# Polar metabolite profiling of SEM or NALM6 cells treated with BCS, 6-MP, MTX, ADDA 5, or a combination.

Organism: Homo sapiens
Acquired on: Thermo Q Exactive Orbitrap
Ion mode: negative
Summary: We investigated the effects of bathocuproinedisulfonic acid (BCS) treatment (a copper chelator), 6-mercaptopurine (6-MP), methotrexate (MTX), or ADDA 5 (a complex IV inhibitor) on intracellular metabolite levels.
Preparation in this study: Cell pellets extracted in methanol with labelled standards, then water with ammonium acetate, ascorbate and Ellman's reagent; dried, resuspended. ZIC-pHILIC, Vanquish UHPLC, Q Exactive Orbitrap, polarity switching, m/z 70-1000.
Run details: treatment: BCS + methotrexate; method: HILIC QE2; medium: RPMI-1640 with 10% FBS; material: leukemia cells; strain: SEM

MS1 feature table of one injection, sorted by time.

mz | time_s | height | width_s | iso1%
153.948 | 308 | 1.5e6 | 13 | -
218.975 | 308 | 1.2e6 | 9 | -
229.895 | 308 | 1.1e6 | 7 | -
244.007 | 309 | 1.2e6 | 25 | -
207.983 | 311 | 2.7e6 | 30 | -
233.977 | 311 | 2.6e6 | 6 | -
176.985 | 311 | 2.4e6 | 35 | -
217.983 | 311 | 1.6e6 | 13 | -
146.008 | 311 | 1.5e6 | 14 | -
201.997 | 311 | 1.5e6 | 9 | -
151.995 | 311 | 1.4e6 | 13 | -
396.178 | 311 | 9.4e5 | 10 | -
307.129 | 312 | 2.3e6 | 19 | -
257.947 | 312 | 2.3e6 | 3 | -
241.974 | 312 | 2.2e6 | 23 | -
259.966 | 312 | 2.2e6 | 7 | -
257.935 | 312 | 2.1e6 | 10 | -
247.977 | 312 | 2.0e6 | 6 | -
218.991 | 312 | 1.8e6 | 7 | -
310.977 | 312 | 1.7e6 | 7 | -
258.030 | 312 | 1.6e6 | 7 | -
259.870 | 312 | 1.5e6 | 11 | -
275.013 | 312 | 1.4e6 | 15 | -
189.002 | 312 | 1.3e6 | 6 | -
246.985 | 313 | 2.1e6 | 29 | -
394.916 | 313 | 1.9e6 | 10 | -
156.002 | 313 | 2.0e6 | 6 | -
174.015 | 313 | 8.5e5 | 7 | -
395.007 | 315 | 2.4e6 | 23 | -
306.962 | 315 | 2.3e6 | 6 | -
178.993 | 315 | 2.2e6 | 19 | -
335.016 | 315 | 1.3e6 | 16 | -
246.969 | 315 | 1.1e6 | 4 | -
289.983 | 315 | 8.1e5 | 6 | -
310.987 | 315 | 7.7e5 | 4 | -
279.939 | 316 | 9.2e5 | 3 | -
492.932 | 317 | 1.7e6 | 6 | -
257.951 | 318 | 1.4e6 | 4 | -
258.020 | 318 | 1.3e6 | 8 | -
263.992 | 319 | 6.5e5 | 6 | -
82.996 | 319 | 1.7e6 | 19 | -
309.993 | 320 | 1.1e6 | 6 | -
306.844 | 321 | 2.9e6 | 10 | -
230.996 | 321 | 2.1e6 | 6 | -
205.983 | 321 | 1.6e6 | 7 | -
307.014 | 321 | 1.3e6 | 13 | -
147.016 | 321 | 1.2e6 | 7 | -
202.988 | 322 | 2.8e6 | 14 | -
212.018 | 322 | 2.7e6 | 14 | -
108.005 | 322 | 2.7e6 | 9 | -
76.748 | 322 | 1.6e6 | 17 | -
258.874 | 322 | 1.5e6 | 16 | -
140.052 | 322 | 1.1e6 | 6 | -
394.886 | 322 | 1.0e6 | 11 | -
395.008 | 324 | 2.8e6 | 13 | -
395.015 | 324 | 2.8e6 | 14 | -
154.997 | 324 | 2.6e6 | 7 | -
307.130 | 324 | 2.4e6 | 7 | -
139.024 | 324 | 2.3e6 | 10 | -
229.999 | 324 | 2.0e6 | 12 | -
242.005 | 324 | 1.9e6 | 6 | -
204.999 | 324 | 1.4e6 | 7 | -
158.008 | 324 | 1.3e6 | 6 | -
139.030 | 324 | 1.3e6 | 10 | -
126.969 | 324 | 1.2e6 | 6 | -
140.991 | 325 | 1.6e6 | 9 | -
230.009 | 325 | 9.8e5 | 5 | -
176.985 | 326 | 2.4e6 | 14 | -
246.969 | 326 | 6.6e5 | 7 | -
123.988 | 328 | 2.5e6 | 20 | -
202.996 | 328 | 1.8e6 | 6 | -
198.015 | 328 | 1.8e6 | 9 | -
138.944 | 328 | 1.5e6 | 9 | -
205.992 | 328 | 1.1e6 | 6 | -
230.975 | 328 | 9.9e5 | 7 | -
229.894 | 328 | 9.2e5 | 6 | -
246.985 | 329 | 2.1e6 | 12 | -
257.955 | 329 | 1.9e6 | 5 | -
230.995 | 329 | 1.3e6 | 4 | -
243.990 | 331 | 2.1e6 | 19 | -
335.017 | 331 | 1.7e6 | 7 | -
152.986 | 331 | 1.6e6 | 6 | -
274.000 | 331 | 1.1e6 | 6 | -
492.932 | 331 | 9.5e5 | 4 | -
395.941 | 332 | 1.7e6 | 6 | -
258.024 | 332 | 1.2e6 | 4 | -
309.993 | 332 | 1.1e6 | 5 | -
233.978 | 332 | 2.2e6 | 6 | -
475.002 | 332 | 2.0e6 | 3 | -
258.015 | 332 | 1.5e6 | 3 | -
259.872 | 332 | 1.1e6 | 10 | -
306.841 | 333 | 1.7e6 | 6 | -
229.959 | 335 | 2.7e6 | 9 | -
173.008 | 335 | 2.4e6 | 17 | -
260.969 | 335 | 2.4e6 | 20 | -
307.126 | 335 | 2.2e6 | 10 | -
394.916 | 335 | 2.1e6 | 6 | -
139.031 | 335 | 1.5e6 | 10 | -
106.042 | 337 | 1.6e6 | 7 | -
257.952 | 341 | 1.3e6 | 4 | -
475.002 | 341 | 1.1e6 | 12 | -
177.980 | 342 | 2.8e6 | 13 | -
138.944 | 342 | 1.5e6 | 16 | -
168.047 | 342 | 1.5e6 | 6 | -
155.977 | 342 | 1.2e6 | 7 | -
352.981 | 342 | 1.1e6 | 7 | -
257.955 | 343 | 2.1e6 | 9 | -
258.012 | 343 | 1.1e6 | 10 | -
138.993 | 344 | 2.0e6 | 9 | -
241.974 | 344 | 1.3e6 | 10 | -
139.030 | 344 | 1.2e6 | 10 | -
277.995 | 345 | 2.3e6 | 3 | -
234.970 | 345 | 1.8e6 | 13 | -
82.996 | 345 | 1.3e6 | 16 | -
260.091 | 345 | 8.9e5 | 6 | -
258.871 | 345 | 8.8e5 | 6 | -
625.951 | 346 | 1.8e6 | 9 | -
259.867 | 346 | 7.3e5 | 9 | -
188.985 | 348 | 3.0e6 | 13 | -
198.015 | 348 | 2.9e6 | 12 | -
258.008 | 348 | 2.9e6 | 7 | -
202.988 | 348 | 2.8e6 | 9 | -
274.000 | 348 | 2.8e6 | 5 | -
206.991 | 348 | 2.7e6 | 7 | -
207.983 | 348 | 2.5e6 | 7 | -
229.016 | 348 | 2.3e6 | 6 | -
215.988 | 348 | 2.2e6 | 6 | -
123.988 | 348 | 2.1e6 | 7 | -
306.842 | 348 | 2.0e6 | 10 | -
234.985 | 348 | 1.9e6 | 14 | -
189.980 | 348 | 1.8e6 | 6 | -
257.951 | 348 | 1.7e6 | 9 | -
140.992 | 348 | 1.7e6 | 12 | -
200.984 | 348 | 1.6e6 | 9 | -
141.986 | 348 | 1.5e6 | 6 | -
395.015 | 348 | 1.5e6 | 3 | -
176.985 | 348 | 1.5e6 | 9 | -
108.005 | 348 | 1.4e6 | 14 | -
242.005 | 348 | 1.3e6 | 3 | -
289.983 | 348 | 1.2e6 | 10 | -
259.963 | 348 | 9.9e5 | 4 | -
259.873 | 348 | 9.8e5 | 5 | -
286.971 | 348 | 9.5e5 | 7 | -
244.008 | 348 | 9.0e5 | 7 | -
229.895 | 348 | 7.6e5 | 9 | -
230.080 | 348 | 6.9e5 | 10 | -
307.124 | 350 | 5.0e5 | 3 | -
230.976 | 350 | 4.2e5 | 4 | -
641.945 | 351 | 2.6e6 | 9 | 23
413.084 | 351 | 2.4e6 | 3 | -
492.932 | 351 | 1.9e6 | 9 | -
262.982 | 351 | 1.1e6 | 12 | -
436.045 | 351 | 1.1e6 | 8 | -
307.009 | 351 | 9.8e5 | 4 | -
257.947 | 351 | 7.3e5 | 5 | -
339.084 | 351 | 6.8e5 | 3 | -
395.759 | 351 | 5.5e5 | 3 | -
258.020 | 351 | 4.7e5 | 4 | -
381.982 | 351 | 4.6e5 | 4 | -
310.986 | 351 | 2.9e5 | 4 | -
306.971 | 351 | 2.5e6 | 4 | -
335.016 | 351 | 2.4e6 | 3 | -
212.018 | 351 | 1.6e6 | 12 | -
176.019 | 351 | 1.5e6 | 6 | -
147.016 | 351 | 1.2e6 | 6 | -
229.999 | 351 | 1.1e6 | 3 | -
382.966 | 351 | 9.9e5 | 8 | -
138.969 | 351 | 8.8e5 | 6 | -
291.974 | 351 | 8.5e5 | 7 | -
257.922 | 351 | 6.6e5 | 3 | -
161.037 | 351 | 6.4e5 | 6 | -
278.993 | 351 | 5.7e5 | 6 | -
270.042 | 351 | 5.5e5 | 4 | -
302.014 | 351 | 4.9e5 | 6 | -
378.970 | 351 | 4.0e5 | 9 | -
245.039 | 352 | 4.3e5 | 7 | -
333.042 | 352 | 9.1e5 | 10 | -
277.996 | 352 | 8.5e5 | 7 | -
269.039 | 355 | 3.0e6 | 4 | -
245.015 | 355 | 2.7e6 | 4 | -
758.969 | 355 | 2.2e6 | 6 | -
217.021 | 355 | 1.2e6 | 4 | -
108.005 | 355 | 1.1e6 | 4 | -
586.993 | 355 | 1.0e6 | 9 | -
379.978 | 355 | 8.3e5 | 6 | -
594.978 | 355 | 7.4e5 | 9 | -
363.997 | 355 | 6.8e5 | 6 | -
255.233 | 355 | 6.3e5 | 4 | -
364.062 | 355 | 2.7e5 | 3 | -
281.078 | 355 | 2.2e5 | 7 | -
367.006 | 357 | 1.5e6 | 4 | 18
394.763 | 357 | 1.0e6 | 4 | -
123.016 | 357 | 2.8e6 | 4 | -
182.010 | 357 | 2.8e6 | 13 | -
244.974 | 357 | 2.8e6 | 3 | -
137.106 | 357 | 2.4e6 | 10 | -
154.982 | 357 | 2.2e6 | 6 | -
394.931 | 357 | 1.8e6 | 3 | -
395.173 | 357 | 1.7e6 | 3 | -
229.016 | 357 | 1.6e6 | 4 | -
226.009 | 357 | 1.5e6 | 3 | -
277.975 | 357 | 1.5e6 | 3 | -
625.951 | 357 | 1.4e6 | 4 | 26
132.058 | 357 | 1.3e6 | 6 | -
241.021 | 357 | 1.2e6 | 2 | -
261.949 | 357 | 1.2e6 | 3 | -
139.024 | 357 | 1.2e6 | 7 | -
492.932 | 357 | 1.1e6 | 4 | -
243.990 | 357 | 9.7e5 | 6 | -
410.960 | 357 | 9.4e5 | 3 | -
135.058 | 357 | 9.3e5 | 6 | -
120.058 | 357 | 9.3e5 | 6 | -
150.003 | 357 | 9.1e5 | 4 | -
137.037 | 357 | 8.3e5 | 9 | -
138.993 | 357 | 7.8e5 | 6 | -
148.053 | 357 | 7.8e5 | 6 | -
131.038 | 357 | 7.5e5 | 6 | -
228.997 | 357 | 6.2e5 | 3 | -
145.053 | 357 | 6.1e5 | 12 | -
121.053 | 357 | 6.0e5 | 7 | -
259.966 | 357 | 5.7e5 | 7 | -
185.988 | 357 | 5.3e5 | 9 | -
200.998 | 357 | 5.1e5 | 6 | -
121.042 | 357 | 4.8e5 | 7 | -
292.965 | 357 | 4.7e5 | 3 | -
307.014 | 357 | 4.1e5 | 6 | -
150.069 | 357 | 4.1e5 | 4 | -
200.975 | 357 | 4.0e5 | 4 | -
260.089 | 357 | 3.8e5 | 7 | -
365.975 | 357 | 3.5e5 | 3 | -
258.875 | 357 | 3.3e5 | 3 | -
306.019 | 357 | 3.2e5 | 6 | -
288.974 | 357 | 3.0e5 | 8 | -
263.972 | 357 | 2.7e5 | 6 | -
261.213 | 358 | 1.1e6 | 6 | -
475.002 | 358 | 9.8e5 | 3 | 26
321.001 | 358 | 9.5e5 | 3 | -
394.751 | 358 | 8.8e5 | 4 | -
321.985 | 358 | 6.0e5 | 13 | 34
394.924 | 358 | 5.3e5 | 6 | -
279.939 | 358 | 4.5e5 | 3 | -
319.970 | 358 | 3.0e5 | 3 | -
352.971 | 358 | 1.2e6 | 6 | -
80.965 | 360 | 2.0e6 | 4 | -
153.994 | 360 | 1.7e6 | 13 | -
83.025 | 360 | 1.4e6 | 4 | -
184.962 | 360 | 1.0e6 | 7 | -
91.030 | 360 | 7.1e5 | 7 | -
229.977 | 360 | 4.6e5 | 7 | -
98.025 | 360 | 4.3e5 | 7 | -
124.053 | 360 | 4.2e5 | 12 | -
178.993 | 360 | 3.1e5 | 9 | -
88.004 | 360 | 2.5e5 | 7 | -
82.030 | 360 | 2.5e5 | 7 | -
272.002 | 361 | 2.3e6 | 3 | -
380.986 | 361 | 1.6e6 | 3 | -
183.000 | 361 | 8.2e5 | 9 | -
256.974 | 361 | 6.8e5 | 3 | -
276.016 | 361 | 6.5e5 | 3 | -
110.026 | 361 | 4.6e5 | 9 | -
81.046 | 361 | 3.8e5 | 7 | -
122.008 | 361 | 2.2e5 | 7 | -
258.978 | 363 | 1.4e6 | 4 | -
272.002 | 366 | 1.9e6 | 6 | -
147.031 | 366 | 1.6e6 | 4 | -
173.010 | 366 | 1.2e6 | 6 | -
233.982 | 367 | 2.9e6 | 4 | -
245.982 | 367 | 2.7e6 | 4 | 9
227.005 | 367 | 2.3e6 | 6 | -
216.979 | 367 | 1.6e6 | 6 | -
367.007 | 367 | 1.5e6 | 5 | -
641.946 | 367 | 1.3e6 | 5 | 28
151.982 | 367 | 1.3e6 | 6 | -
351.012 | 367 | 1.3e6 | 4 | 14
135.988 | 367 | 1.2e6 | 6 | -
154.964 | 367 | 1.2e6 | 4 | -
230.982 | 367 | 1.2e6 | 4 | -
98.743 | 367 | 1.0e6 | 7 | -
379.978 | 367 | 9.5e5 | 4 | -
398.957 | 367 | 9.3e5 | 4 | -
256.974 | 367 | 7.5e5 | 4 | -
201.002 | 367 | 7.2e5 | 6 | -
413.084 | 367 | 7.2e5 | 4 | -
212.076 | 367 | 6.2e5 | 20 | -
171.069 | 367 | 5.7e5 | 10 | -
364.061 | 367 | 5.7e5 | 7 | -
416.947 | 367 | 5.4e5 | 4 | -
163.064 | 367 | 5.2e5 | 7 | -
123.010 | 367 | 4.7e5 | 7 | -
378.970 | 367 | 4.7e5 | 4 | -
202.988 | 367 | 4.4e5 | 6 | -
235.978 | 367 | 3.9e5 | 4 | -
167.990 | 367 | 3.8e5 | 6 | -
203.083 | 367 | 3.8e5 | 6 | -
289.983 | 367 | 3.7e5 | 4 | -
212.057 | 367 | 3.3e5 | 6 | -
260.969 | 367 | 3.0e5 | 4 | -
147.069 | 367 | 2.7e5 | 6 | -
189.980 | 367 | 2.5e5 | 6 | -
230.995 | 367 | 2.4e5 | 4 | -
151.052 | 367 | 2.4e5 | 6 | -
229.084 | 367 | 2.4e5 | 7 | -
157.125 | 367 | 2.1e5 | 12 | -
277.944 | 368 | 3.0e6 | 3 | -
274.000 | 368 | 2.3e6 | 6 | -
426.938 | 368 | 1.6e6 | 3 | -
394.757 | 368 | 1.2e6 | 6 | -
321.985 | 368 | 7.3e5 | 3 | -
410.960 | 368 | 6.1e5 | 5 | -
226.009 | 368 | 5.8e5 | 4 | -
310.977 | 368 | 3.6e5 | 5 | -
289.037 | 368 | 2.8e5 | 5 | -
365.975 | 368 | 2.3e5 | 5 | -
269.039 | 369 | 2.5e6 | 6 | -
242.982 | 369 | 2.3e6 | 4 | -
391.033 | 369 | 2.0e6 | 4 | -
245.015 | 369 | 2.0e6 | 6 | 17
121.001 | 369 | 1.9e6 | 6 | -
124.995 | 369 | 1.6e6 | 6 | -
201.993 | 369 | 1.5e6 | 6 | -
625.951 | 369 | 1.4e6 | 3 | 20
123.016 | 369 | 1.4e6 | 6 | -
586.993 | 369 | 1.2e6 | 7 | -
198.015 | 369 | 1.1e6 | 6 | -
228.979 | 369 | 1.1e6 | 4 | -
171.016 | 369 | 1.0e6 | 6 | -
162.003 | 369 | 9.4e5 | 6 | -
175.011 | 369 | 7.9e5 | 6 | -
126.987 | 369 | 7.9e5 | 6 | -
154.982 | 369 | 6.8e5 | 6 | -
390.037 | 369 | 6.5e5 | 5 | -
261.966 | 369 | 6.2e5 | 3 | -
492.932 | 369 | 6.2e5 | 3 | -
436.046 | 369 | 5.9e5 | 7 | -
594.979 | 369 | 5.9e5 | 3 | -
283.264 | 369 | 5.7e5 | 3 | -
301.011 | 369 | 5.3e5 | 5 | -
243.990 | 369 | 5.1e5 | 3 | -
121.053 | 369 | 4.9e5 | 9 | -
261.948 | 369 | 4.9e5 | 3 | -
255.233 | 369 | 4.6e5 | 7 | -
225.998 | 369 | 4.5e5 | 3 | -
121.042 | 369 | 4.1e5 | 9 | -
245.039 | 369 | 4.1e5 | 7 | -
366.971 | 369 | 4.1e5 | 4 | -
152.037 | 369 | 4.0e5 | 12 | -
426.954 | 369 | 3.5e5 | 5 | -
291.974 | 369 | 3.2e5 | 3 | -
288.974 | 369 | 2.6e5 | 5 | -
111.010 | 370 | 2.7e6 | 4 | -
112.989 | 370 | 1.4e6 | 9 | -
196.980 | 371 | 2.5e6 | 4 | -
83.025 | 371 | 2.3e6 | 10 | -
109.042 | 371 | 2.3e6 | 4 | -
91.030 | 371 | 1.2e6 | 10 | -
80.965 | 371 | 1.1e6 | 10 | -
351.979 | 371 | 9.9e5 | 3 | -
107.037 | 371 | 9.7e5 | 9 | -
153.993 | 371 | 9.2e5 | 7 | -
174.985 | 371 | 9.2e5 | 7 | -
134.037 | 371 | 6.5e5 | 15 | -
124.053 | 371 | 6.2e5 | 10 | -
145.053 | 371 | 5.9e5 | 18 | -
136.053 | 371 | 5.6e5 | 13 | -
123.058 | 371 | 4.5e5 | 20 | -
82.030 | 371 | 4.1e5 | 10 | -
116.027 | 371 | 3.6e5 | 12 | -
81.046 | 371 | 3.3e5 | 10 | -
380.986 | 373 | 2.7e6 | 3 | -
226.997 | 373 | 2.5e6 | 6 | -
106.997 | 373 | 1.9e6 | 6 | -
277.996 | 373 | 8.9e5 | 6 | -
178.993 | 373 | 4.7e5 | 10 | -
88.004 | 376 | 3.4e5 | 10 | -
85.004 | 376 | 3.3e5 | 10 | -
86.025 | 376 | 3.0e5 | 10 | -
105.047 | 376 | 2.9e5 | 6 | -
74.025 | 376 | 2.8e5 | 10 | -
291.974 | 376 | 2.1e5 | 6 | -
114.021 | 376 | 2.1e5 | 6 | -
83.014 | 377 | 2.8e6 | 9 | -
87.009 | 377 | 2.6e6 | 9 | -
102.020 | 377 | 2.1e6 | 9 | -
380.986 | 377 | 1.9e6 | 6 | -
71.014 | 377 | 1.6e6 | 9 | -
226.997 | 377 | 1.6e6 | 4 | 9
347.026 | 377 | 1.6e6 | 4 | 16
383.047 | 377 | 1.5e6 | 8 | -
101.025 | 377 | 1.5e6 | 7 | -
165.041 | 377 | 8.7e5 | 12 | -
208.987 | 377 | 8.2e5 | 9 | -
365.037 | 377 | 8.2e5 | 4 | -
154.016 | 377 | 8.1e5 | 12 | -
94.981 | 377 | 7.6e5 | 10 | -
136.042 | 377 | 7.6e5 | 23 | -
135.031 | 377 | 7.1e5 | 15 | -
128.037 | 377 | 6.7e5 | 25 | -
209.031 | 377 | 6.4e5 | 9 | -
115.005 | 377 | 5.7e5 | 10 | -
154.059 | 377 | 5.6e5 | 9 | -
